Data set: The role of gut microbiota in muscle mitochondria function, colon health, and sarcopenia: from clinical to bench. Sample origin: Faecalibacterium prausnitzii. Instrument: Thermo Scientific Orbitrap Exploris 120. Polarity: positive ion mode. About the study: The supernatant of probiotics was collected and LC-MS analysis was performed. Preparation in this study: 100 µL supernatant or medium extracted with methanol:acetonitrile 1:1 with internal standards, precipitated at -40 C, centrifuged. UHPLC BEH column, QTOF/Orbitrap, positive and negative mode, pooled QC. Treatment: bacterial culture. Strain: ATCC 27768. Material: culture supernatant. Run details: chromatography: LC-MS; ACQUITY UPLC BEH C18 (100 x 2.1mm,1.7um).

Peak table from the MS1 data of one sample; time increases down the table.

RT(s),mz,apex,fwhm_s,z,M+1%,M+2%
133,440.2,1.7e6,3,-,-,-
133,387.3,1.6e6,3,-,-,-
133,364.2,1.4e6,4,-,-,-
133,623.3,1.0e6,4,-,-,-
133,167.1,8.8e5,7,-,-,-
133,577.3,6.6e5,3,-,-,-
133,509.3,6.5e5,3,-,-,-
133,618.3,5.2e5,5,-,-,-
133,154.1,4.1e5,4,-,-,-
133,254.2,3.1e5,9,-,-,-
133,574.3,1.3e6,5,-,-,-
133,705.4,6.9e5,3,1,37,-
133,609.4,5.9e5,5,1,45,-
133,683.4,4.3e5,5,-,-,-
133,772.5,4.0e5,7,-,-,-
133,103.0,3.8e5,5,-,-,-
133,380.2,3.5e5,5,-,-,-
133,536.3,3.0e5,5,-,-,-
133,93.1,2.9e5,5,-,-,-
133,311.2,2.5e5,4,-,-,-
134,230.1,2.2e6,4,-,-,-
134,199.1,1.5e6,4,-,-,-
134,252.1,1.1e6,3,-,-,-
134,673.4,1.0e6,5,1,49,-
134,629.4,6.1e5,12,-,-,-
134,578.4,5.4e5,4,-,-,-
134,1036.5,4.6e5,4,1,78,-
134,661.4,4.5e5,5,-,-,-
134,622.3,4.5e5,2,-,-,-
134,731.5,4.2e5,7,-,-,-
134,774.5,3.1e5,5,-,-,-
134,582.3,2.9e5,6,-,-,-
134,689.4,2.8e5,6,-,-,-
134,732.0,2.6e5,9,-,-,-
134,128.1,2.2e5,15,-,-,-
135,513.3,2.6e6,5,1,35,-
135,449.2,1.9e6,6,-,-,-
135,185.1,1.6e6,5,-,-,-
135,738.5,1.4e6,5,1,43,20
135,469.3,1.4e6,5,1,22,-
135,752.5,1.3e6,5,1,31,-
135,643.4,1.2e6,3,1,31,-
135,263.1,1.1e6,4,-,-,-
135,378.2,1.0e6,3,-,-,-
135,279.2,9.4e5,4,-,-,-
135,169.1,8.9e5,3,-,-,-
135,529.2,8.3e5,5,-,-,-
135,859.5,6.6e5,5,-,-,-
135,843.5,6.5e5,3,-,-,-
135,598.3,6.3e5,3,-,-,-
135,754.5,6.2e5,4,1,32,-
135,821.5,5.3e5,3,-,-,-
135,712.5,5.3e5,3,-,-,-
135,768.5,4.6e5,9,-,-,-
135,728.4,4.5e5,9,-,-,-
135,665.4,3.8e5,3,-,-,-
135,786.5,3.8e5,6,1,46,-
135,837.5,3.6e5,9,-,-,-
135,707.4,3.3e5,4,-,-,-
135,259.1,3.2e5,4,-,-,-
135,541.4,3.2e5,9,-,-,-
135,692.4,3.1e5,7,-,-,-
135,649.4,3.1e5,5,-,-,-
135,771.4,2.8e5,8,-,-,-
135,754.0,2.7e5,5,-,-,-
135,939.5,2.3e5,3,-,-,-
135,651.4,6.5e5,10,-,-,-
135,503.3,4.0e5,6,-,-,-
135,818.5,2.5e5,4,-,-,-
136,312.2,2.2e6,3,-,-,-
136,245.2,1.6e6,6,-,-,-
136,453.3,1.5e6,6,1,20,-
136,431.3,1.4e6,7,-,-,-
136,698.4,1.3e6,3,1,41,-
136,1024.5,8.6e5,4,1,63,-
136,760.5,7.5e5,11,-,-,-
136,901.5,5.1e5,4,-,-,-
136,764.5,5.0e5,4,-,-,-
136,720.4,4.7e5,3,-,-,-
136,778.5,4.5e5,4,-,-,-
136,641.4,4.5e5,9,-,-,-
136,775.5,4.4e5,5,-,-,-
136,426.2,4.3e5,3,-,-,-
136,286.2,4.0e5,7,-,-,-
136,151.1,3.5e5,3,-,-,-
136,776.0,3.3e5,5,-,-,-
136,140.1,3.0e5,3,-,-,-
136,736.5,2.9e5,7,-,-,-
136,523.1,2.8e5,9,-,-,-
136,625.4,2.6e5,7,-,-,-
136,832.5,2.5e5,10,1,69,-
137,229.2,2.5e6,5,-,-,-
137,406.2,2.1e6,3,-,-,-
137,241.2,1.7e6,7,-,-,-
137,1002.6,1.7e6,5,1,56,25
137,484.3,1.6e6,4,-,-,-
137,619.4,1.0e6,3,-,-,-
137,742.5,9.9e5,3,1,37,-
137,495.3,5.8e5,3,-,-,-
137,575.3,4.1e5,7,-,-,-
